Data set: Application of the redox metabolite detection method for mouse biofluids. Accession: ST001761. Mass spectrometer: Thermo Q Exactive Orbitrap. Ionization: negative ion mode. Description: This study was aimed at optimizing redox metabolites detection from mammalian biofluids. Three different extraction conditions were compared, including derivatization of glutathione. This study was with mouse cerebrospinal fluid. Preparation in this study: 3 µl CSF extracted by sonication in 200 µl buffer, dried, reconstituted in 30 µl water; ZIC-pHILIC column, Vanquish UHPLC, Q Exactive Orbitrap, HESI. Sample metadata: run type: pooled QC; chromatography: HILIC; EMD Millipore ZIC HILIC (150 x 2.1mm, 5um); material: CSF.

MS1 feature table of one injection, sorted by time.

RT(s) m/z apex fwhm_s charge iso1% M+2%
1025 138.020 1.5e5 124 - - -
1026 93.019 3.9e4 27 - - -
1028 89.024 3.7e5 12 - - -
1028 117.019 2.1e5 44 - - -
1028 96.977 5.7e4 9 - - -
1028 96.009 2.9e4 33 - - -
1028 141.056 2.3e4 33 - - -
1029 145.087 2.8e4 15 - - -
1031 354.879 7.7e4 154 - - -
1031 392.864 3.0e4 22 - - -
1031 134.973 2.7e4 65 - - -
1031 111.028 2.3e4 11 - - -
1031 158.976 2.3e4 9 - - -
1032 306.985 1.0e5 3 - - -
1032 396.961 8.6e4 3 - - -
1032 134.047 2.8e4 6 - - -
1034 329.925 3.6e4 93 - - -
1037 336.868 4.8e4 45 - - -
1037 200.958 2.8e4 20 - - -
1038 89.024 3.3e5 8 1 5 -
1038 201.113 2.3e4 95 - - -
1040 94.993 3.4e5 18 - - -
1040 306.985 9.0e4 3 - - -
1041 251.947 3.4e4 45 - - -
1041 115.076 4.2e5 53 - - -
1041 135.030 3.2e5 47 - - -
1041 117.019 2.2e5 66 - - -
1041 212.002 3.0e4 104 - - -
1041 125.024 2.7e4 14 - - -
1041 199.134 2.4e4 41 - - -
1043 299.044 3.0e4 14 - - -
1043 221.182 2.9e4 11 - - -
1043 151.077 2.4e4 107 - - -
1044 314.886 1.2e5 186 - - -
1044 143.035 2.7e4 74 - - -
1046 332.063 4.0e5 2 - - -
1046 364.991 3.6e5 2 1 18 -
1046 169.992 2.7e5 6 - - -
1046 152.989 1.2e5 6 - - -
1046 198.990 6.2e4 6 - - -
1046 93.019 4.3e4 72 - - -
1046 169.087 3.9e4 21 - - -
1046 165.997 3.3e4 23 - - -
1046 122.033 3.1e4 75 - - -
1046 134.047 2.6e4 12 - - -
1047 328.925 2.1e5 229 - - -
1047 96.977 5.9e4 9 - - -
1049 94.993 3.6e5 12 - - -
1049 414.846 2.7e4 20 - - -
1049 148.962 2.4e4 51 - - -
1049 255.919 2.3e4 26 - - -
1050 249.171 2.4e4 20 - - -
1055 306.985 3.5e5 3 1 13 -
1055 257.981 1.7e5 3 - - -
1055 332.063 1.4e5 3 - - -
1055 364.991 1.2e5 3 - - -
1055 259.984 6.0e4 3 - - -
1055 570.998 3.1e4 3 - - -
1058 94.993 3.5e5 5 - - -
1059 406.903 8.3e4 207 - - -
1059 126.020 3.4e4 20 - - -
1059 185.118 3.2e4 23 - - -
1060 306.985 1.7e5 3 - - -
1060 257.981 7.2e4 3 - - -
1060 364.991 6.7e4 3 - - -
1060 332.063 5.4e4 5 - - -
1061 96.977 5.7e4 8 - - -
1061 232.925 2.6e4 12 - - -
1061 167.038 2.4e4 50 - - -
1062 115.076 4.0e5 9 - - -
1062 157.909 2.5e4 26 - - -
1064 158.909 4.2e4 26 - - -
1064 223.134 2.3e4 5 - - -
1065 94.993 3.8e5 8 - - -
1065 156.908 1.1e5 35 - - -
1065 232.937 3.4e4 27 - - -
1067 89.024 3.9e5 20 - - -
1067 110.025 2.5e5 38 1 8 -
1067 306.985 5.4e4 2 - - -
1067 364.991 3.7e4 2 - - -
1067 160.910 3.6e4 42 - - -
1068 96.977 6.7e4 5 - - -
1068 159.103 2.8e4 51 - - -
1070 250.948 2.8e5 179 - - -
1071 134.047 2.6e4 17 - - -
1073 96.978 6.1e4 20 - - -
1074 394.965 3.6e5 3 1 15 -
1075 288.895 2.6e4 23 - - -
1076 101.061 1.9e5 196 - - -
1077 330.922 2.8e4 24 - - -
1079 154.960 1.4e5 177 - - -
1080 252.944 3.2e4 5 - - -
1082 306.985 1.9e5 3 - - -
1083 166.066 2.4e4 9 - - -
1085 254.919 2.0e5 164 - - -
1085 84.009 4.3e4 89 - - -
1085 167.038 2.7e4 29 - - -
1086 151.040 1.5e5 199 - - -
1086 332.897 4.2e4 74 - - -
1086 169.087 3.9e4 30 - - -
1086 125.024 2.7e4 53 - - -
1086 130.095 2.7e4 14 - - -
1089 257.981 2.4e5 3 - - -
1089 364.991 1.7e5 3 - - -
1089 332.063 1.4e5 3 - - -
1089 259.984 7.1e4 3 - - -
1089 173.118 2.3e4 18 - - -
1091 153.092 2.8e4 78 - - -
1092 232.925 2.8e4 6 - - -
1092 407.903 2.7e4 5 - - -
1092 320.896 2.6e4 5 - - -
1094 154.972 3.3e4 57 - - -
1094 208.954 2.4e4 41 - - -
1095 172.970 1.9e5 199 - - -
1095 276.901 3.8e4 54 - - -
1095 183.103 2.7e4 56 - - -
1095 199.134 2.4e4 27 - - -
1097 90.971 2.1e5 50 - - -
1097 96.977 5.9e4 6 - - -
1097 134.047 2.4e4 14 - - -
1098 364.991 1.6e5 3 - - -
1098 332.063 1.3e5 3 - - -
1098 152.989 8.9e4 6 - - -
1098 426.937 4.4e4 3 - - -
1098 416.947 3.7e4 3 - - -
1098 199.983 2.8e4 15 - - -
1100 227.071 2.4e4 6 - - -
1101 168.961 3.7e4 125 - - -
1103 89.024 3.8e5 5 - - -
1104 129.019 1.7e5 68 - - -
1104 154.947 4.6e4 65 - - -
1104 157.051 2.6e4 32 - - -
1104 109.029 2.5e4 8 - - -
1106 94.993 4.1e5 9 - - -
1106 110.025 2.7e5 30 - - -
1106 105.019 1.4e5 71 - - -
1106 220.147 3.5e4 9 - - -
1106 249.171 2.3e4 14 - - -
1111 306.985 3.2e5 3 1 13 -
1111 257.981 1.7e5 3 - - -
1111 364.991 1.2e5 3 - - -
1111 332.063 1.1e5 3 - - -
1111 259.984 4.3e4 3 - - -
1112 96.977 5.6e4 14 - - -
1112 96.009 2.7e4 72 - - -
1114 122.968 1.6e5 92 - - -
1117 306.985 1.0e5 5 - - -
1117 332.063 8.7e4 5 1 18 -
1117 112.040 2.8e4 125 - - -
1118 364.991 7.4e4 5 - - -
1120 165.997 2.5e4 87 - - -
1121 169.087 4.0e4 47 - - -
1121 93.019 3.6e4 17 - - -
1121 118.009 3.5e4 83 - - -
1121 134.047 3.0e4 15 - - -
1123 100.986 2.5e5 124 - - -
1123 154.087 3.0e4 106 - - -
1124 306.985 8.9e4 5 - - -
1124 257.981 4.2e4 11 - - -
1124 364.991 7.4e4 6 - - -
1126 94.993 4.1e5 12 - - -
1126 89.024 3.5e5 5 1 4 -
1126 117.056 3.6e4 62 - - -
1126 414.846 2.3e4 12 - - -
1127 294.912 7.1e4 120 - - -
1127 176.942 4.7e4 80 - - -
1129 194.952 1.1e5 145 - - -
1129 116.929 5.5e4 92 - - -
1129 201.113 2.3e4 20 - - -
1129 139.077 2.3e4 18 - - -
1130 100.986 2.7e5 8 - - -
1130 306.985 2.0e5 3 - - -
1130 93.035 1.7e5 54 - - -
1130 364.991 1.3e5 3 - - -
1130 332.063 1.1e5 6 - - -
1130 257.981 9.4e4 3 - - -
1130 234.945 6.7e4 35 - - -
1130 312.902 2.5e4 5 - - -
1130 330.047 2.4e4 6 - - -
1133 167.038 2.8e4 21 - - -
1136 376.861 7.3e4 69 1 19 -
1136 316.894 6.5e4 32 - - -
1136 257.981 5.8e4 6 - - -
1136 306.897 2.3e4 34 - - -
1138 89.024 3.7e5 15 - - -
1138 306.985 1.5e5 5 - - -
1138 396.960 1.4e5 5 - - -
1138 259.985 2.4e4 4 - - -
1139 100.986 4.2e5 6 - - -
1139 382.866 4.1e4 16 - - -
1139 343.871 2.8e4 6 - - -
1139 143.035 2.5e4 21 - - -
1140 288.887 2.4e4 14 - - -
1141 140.978 2.8e5 38 - - -
1141 262.907 1.0e5 104 - - -
1142 328.879 1.1e5 24 - - -
1142 350.870 4.0e4 16 - - -
1142 340.909 3.0e4 11 - - -
1142 588.790 2.5e4 7 - - -
1143 364.991 9.8e4 3 - - -
